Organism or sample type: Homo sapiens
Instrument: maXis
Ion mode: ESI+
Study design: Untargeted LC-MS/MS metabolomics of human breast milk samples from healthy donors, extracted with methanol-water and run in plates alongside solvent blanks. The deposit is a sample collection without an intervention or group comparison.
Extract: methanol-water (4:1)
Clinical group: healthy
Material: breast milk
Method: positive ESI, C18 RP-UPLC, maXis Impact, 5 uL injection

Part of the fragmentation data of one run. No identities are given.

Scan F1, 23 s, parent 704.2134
  145.0490 6
  163.0596 15
  272.0640 3
  281.0701 2
  325.1131 5
  353.0905 5
  362.0963 31
  363.0994 4
  365.1051 100
  366.1078 6

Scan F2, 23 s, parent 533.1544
  182.0333 24
  191.0376 39
  200.0430 22
  219.0178 3
  242.0531 3
  251.0582 3
  261.0297 7
  263.0605 29
  272.0653 44
  273.0644 5
  279.0381 7
  281.0694 24
  321.0490 14
  323.0803 3
  332.0868 3
  344.0843 12
  353.0901 41
  354.0952 4
  362.0956 100
  363.0603 5
  363.0985 10
  381.0692 7

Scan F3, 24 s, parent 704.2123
  145.0493 5
  163.0598 14
  272.0629 3
  281.0698 2
  325.1131 6
  353.0907 6
  362.0959 38
  363.0993 4
  365.1051 100
  366.1089 6

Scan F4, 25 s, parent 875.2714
  353.0900 3
  362.0961 100
  363.1001 7
  533.1528 10
  533.6523 6

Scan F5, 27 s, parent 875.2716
  353.0906 3
  362.0964 100
  363.0986 9
  364.0941 2
  533.1533 12
  533.6549 4
  534.1534 2

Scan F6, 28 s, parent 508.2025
  97.0265 5
  99.0414 3
  103.0558 6
  120.0804 100
  120.1240 4
  121.0874 4
  144.0656 4
  145.0483 4
  149.0576 9
  163.0611 6
  166.0854 88
  166.1309 3
  167.0529 5
  167.0907 15
  186.0748 5
  191.0364 6
  200.0422 8
  261.0306 5
  273.0382 3
  274.0537 4
  328.0881 3
  365.1064 25

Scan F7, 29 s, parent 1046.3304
  163.0601 5
  325.1093 5
  362.0957 100
  363.0961 8
  364.0904 3
  365.1069 16
  533.1551 42
  533.6573 17
  534.1586 7

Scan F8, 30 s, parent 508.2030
  91.0382 3
  103.0513 5
  120.0806 100
  121.0849 6
  129.0567 2
  131.0530 3
  145.0506 4
  149.0578 5
  163.0579 3
  166.0850 69
  167.0576 2
  167.0896 7
  168.0649 4
  191.0378 4
  200.0534 3
  216.9747 2
  264.0667 3
  279.0398 4
  332.0788 2
  337.0964 3
  365.1049 18
  366.1006 2

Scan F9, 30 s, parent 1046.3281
  163.0596 5
  325.1119 6
  343.1259 4
  353.0926 3
  360.1528 2
  362.0967 100
  363.0999 13
  364.0925 6
  365.1054 15
  533.1528 49
  533.6570 20
  534.1517 6
  704.7095 3

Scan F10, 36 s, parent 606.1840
  145.0496 9
  191.0397 17
  200.0417 13
  207.0236 7
  209.0488 10
  219.0195 9
  234.0598 7
  263.0603 12
  264.0664 25
  272.0675 36
  279.0358 7
  281.0696 13
  321.0494 8
  332.0845 9
  344.0932 10
  353.0944 46
  354.0900 6
  362.0977 100
  363.0972 12
  364.0864 10
  365.1027 11
  435.1279 44

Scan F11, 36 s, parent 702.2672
  91.0368 2
  127.0388 4
  145.0487 16
  163.0601 34
  164.0658 2
  191.0397 4
  200.0423 2
  263.0612 7
  272.0631 9
  281.0703 8
  325.1133 14
  326.1128 2
  343.1239 4
  344.0894 5
  353.0904 17
  362.0965 100
  363.1010 7
  365.1052 9

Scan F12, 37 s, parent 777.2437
  138.0583 4
  163.0596 6
  164.0586 6
  204.0867 4
  255.0709 7
  272.0647 9
  277.0000 6
  281.0666 7
  337.0109 7
  345.0938 6
  353.0963 6
  362.0979 76
  363.1006 12
  364.0970 7
  365.1147 7
  397.0416 6
  426.1185 8
  433.0197 16
  435.0233 12
  435.1238 100
  436.1353 10
  702.2191 6

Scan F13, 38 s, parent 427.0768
  98.9755 6
  143.0020 8
  158.9960 12
  161.0137 11
  168.0063 6
  170.9957 15
  173.0101 7
  185.0132 6
  189.0044 24
  194.9959 7
  195.0230 9
  200.0419 6
  201.0055 16
  203.0225 5
  219.0171 12
  237.0308 17
  261.0294 49
  262.0392 7
  279.0386 100
  280.0428 11
  297.0513 12
  321.0430 15

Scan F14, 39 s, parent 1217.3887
  163.0613 6
  204.0866 6
  325.1089 8
  343.1259 12
  360.1479 2
  362.0976 100
  362.1726 2
  363.0996 11
  365.1050 14
  366.1360 7
  533.1538 94
  533.6564 30
  534.1675 10
  535.6555 4
  592.0976 2
  686.2429 2
  704.2126 9
  704.7119 5
  706.2141 2
  709.2156 3
  876.2917 6
  877.2911 3

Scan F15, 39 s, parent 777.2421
  90.0553 4
  138.0567 4
  174.9693 5
  207.0167 4
  264.0562 4
  264.0823 8
  272.0666 6
  277.0045 8
  337.0233 7
  353.0939 15
  362.0972 56
  363.1037 7
  365.1098 8
  367.9634 4
  397.0401 22
  398.0467 5
  415.0482 6
  423.0844 4
  433.0218 25
  435.0251 9
  435.1230 100
  436.1358 21

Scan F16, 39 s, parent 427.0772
  98.9778 5
  158.9934 6
  161.0108 13
  165.0091 5
  170.9977 9
  177.0088 9
  182.0312 6
  185.0110 12
  186.9759 6
  189.0042 22
  194.0173 6
  195.0108 5
  201.0034 16
  201.9747 6
  203.0263 6
  219.0179 19
  237.0312 10
  261.0276 72
  262.0312 13
  279.0393 100
  280.0385 11
  297.0479 9

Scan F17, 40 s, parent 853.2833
  91.0384 5
  126.0538 4
  138.0567 6
  145.0533 2
  168.0695 4
  186.0760 8
  204.0862 33
  264.0636 3
  276.9991 2
  321.0507 3
  362.0974 3
  365.1059 24
  366.1227 10
  397.0442 2
  435.1192 8
  508.1414 3
  511.0456 3
  511.1626 100
  512.1686 33
  513.1749 5
  581.0568 3
  619.1135 4

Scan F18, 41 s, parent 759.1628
  163.0578 6
  261.0265 21
  279.0378 28
  280.0428 11
  321.0498 90
  337.9810 7
  393.0674 15
  394.0786 6
  399.0982 6
  403.0580 6
  417.0440 27
  419.0541 9
  435.0580 64
  436.0423 6
  437.0552 12
  441.0926 6
  471.1026 8
  483.1004 100
  484.1161 10
  485.1094 9
  603.1520 30
  604.1527 6

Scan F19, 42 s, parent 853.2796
  168.0621 6
  204.0901 18
  233.0750 3
  275.9885 4
  324.0719 4
  365.1007 29
  366.1007 4
  366.1398 10
  366.1978 4
  391.0881 3
  397.0478 3
  444.0750 3
  492.0894 4
  511.1656 100
  511.2284 5
  512.1631 23
  512.2098 4
  513.2004 4
  514.1658 4
  564.6578 4
  748.1708 3
  767.1709 3

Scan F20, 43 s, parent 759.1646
  231.0159 7
  261.0291 22
  279.0394 55
  291.0509 7
  306.1009 8
  321.0480 41
  357.1590 7
  365.1017 12
  381.0796 11
  397.0483 8
  417.0421 15
  419.0408 7
  420.4982 7
  435.0555 47
  435.1213 7
  436.0494 8
  437.0522 14
  483.1020 100
  484.0919 7
  484.1275 9
  603.1428 31
  604.1403 23

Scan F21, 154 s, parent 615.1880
  187.9766 2
  226.0271 2
  267.0542 2
  279.0936 2
  301.0724 30
  302.0692 4
  310.1690 2
  329.0320 3
  337.1055 100
  338.1071 20
  368.1170 3
  372.9948 3
  379.9821 3
  395.0973 3
  419.8996 3
  439.0241 3
  464.0163 4
  494.0572 2
  516.9366 3
  517.0104 3
  534.7755 2
  538.0850 2

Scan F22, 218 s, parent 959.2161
  86.0970 7
  147.0793 6
  167.1394 6
  171.1107 10
  183.1493 28
  189.1223 6
  211.1431 40
  212.1471 19
  286.1757 100
  287.1665 10
  385.2415 10
  386.2615 6
  539.9226 7
  557.3770 6
  700.3248 6
  800.6328 9
  826.1356 6
  858.9229 6
  859.1832 6
  859.6772 6
  912.6756 6
  931.4619 6

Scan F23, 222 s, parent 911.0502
  86.0970 7
  120.0798 13
  183.1485 31
  211.1484 10
  233.1587 9
  261.1633 11
  286.1761 100
  287.1825 12
  299.0128 7
  340.2102 7
  386.2440 9
  430.9493 8
  474.8131 8
  494.3247 8
  545.8304 7
  684.3309 8
  768.8834 7
  779.3798 8
  804.8037 9
  807.9833 9
  820.3593 7
  860.3945 8

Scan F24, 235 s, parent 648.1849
  105.0354 3
  179.0374 4
  195.1354 3
  211.9091 3
  248.9432 4
  333.0622 61
  334.0688 14
  335.0676 12
  336.0824 3
  337.1036 100
  338.1058 29
  339.1167 6
  362.0202 4
  407.0887 4
  437.7797 4
  445.0695 3
  476.4246 4
  529.0198 4
  537.3748 4
  540.9298 3
  608.2706 3
  641.0167 3

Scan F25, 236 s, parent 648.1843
  213.9667 6
  229.1119 5
  233.1758 5
  246.9889 4
  313.0800 5
  333.0619 60
  334.0577 7
  335.0739 8
  337.1032 100
  338.1078 11
  339.1132 5
  357.1849 6
  376.9333 4
  434.9714 5
  458.0882 4
  465.0144 6
  483.1127 4
  494.9263 4
  498.3653 5
  508.9375 5
  553.3177 4
  602.0738 4

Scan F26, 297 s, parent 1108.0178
  183.1489 24
  198.1212 21
  204.0861 8
  211.1441 20
  226.1170 53
  227.1228 9
  268.1323 10
  323.1699 10
  328.1570 8
  345.1762 100
  346.1832 21
  408.2590 12
  419.2289 11
  436.2579 22
  437.2517 8
  507.2316 9
  555.3181 13
  640.3796 9
  641.3641 8
  697.3648 12
  780.4406 14
  781.4218 10

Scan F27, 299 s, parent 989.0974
  129.1009 20
  159.0931 15
  183.1492 47
  198.1239 20
  211.1449 54
  226.1188 100
  226.1551 32
  268.1642 15
  309.1571 18
  323.1717 18
  327.1669 25
  339.1997 24
  354.1783 20
  436.2538 20
  453.2418 21
  511.2856 24
  572.3304 19
  579.3408 14
  598.2990 14
  624.3704 31
  641.3761 15
  729.4055 14

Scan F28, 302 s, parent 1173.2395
  110.0736 27
  115.0853 16
  129.1025 17
  136.0745 22
  183.1488 46
  198.1229 18
  211.1439 44
  217.1362 15
  226.1192 100
  226.1518 15
  298.1780 15
  323.1711 18
  324.2257 15
  436.2540 37
  453.2498 14
  470.2432 16
  475.7812 18
  511.2897 17
  598.3034 15
  640.3621 21
  640.8821 19
  753.4439 17

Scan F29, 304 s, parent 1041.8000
  110.0700 19
  169.0981 14
  183.1493 56
  198.1230 14
  211.1433 43
  217.1321 16
  226.1170 100
  226.1573 14
  245.1287 19
  268.1660 16
  323.1711 26
  340.1910 15
  354.1774 15
  436.2548 19
  453.2444 15
  473.2379 12
  480.3164 11
  511.2893 15
  566.3214 11
  598.3125 14
  624.3770 21
  946.5283 11

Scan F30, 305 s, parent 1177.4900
  101.0699 8
  129.1025 7
  183.1491 23
  198.1220 13
  211.1427 18
  226.1192 100
  227.1182 15
  309.1544 9
  323.1731 19
  324.1559 8
  327.1670 10
  341.1814 54
  342.1806 12
  436.2520 29
  437.2561 13
  511.2871 9
  533.3012 7
  598.3010 10
  624.3693 9
  905.4844 9
  1059.6191 12
  1060.6255 8
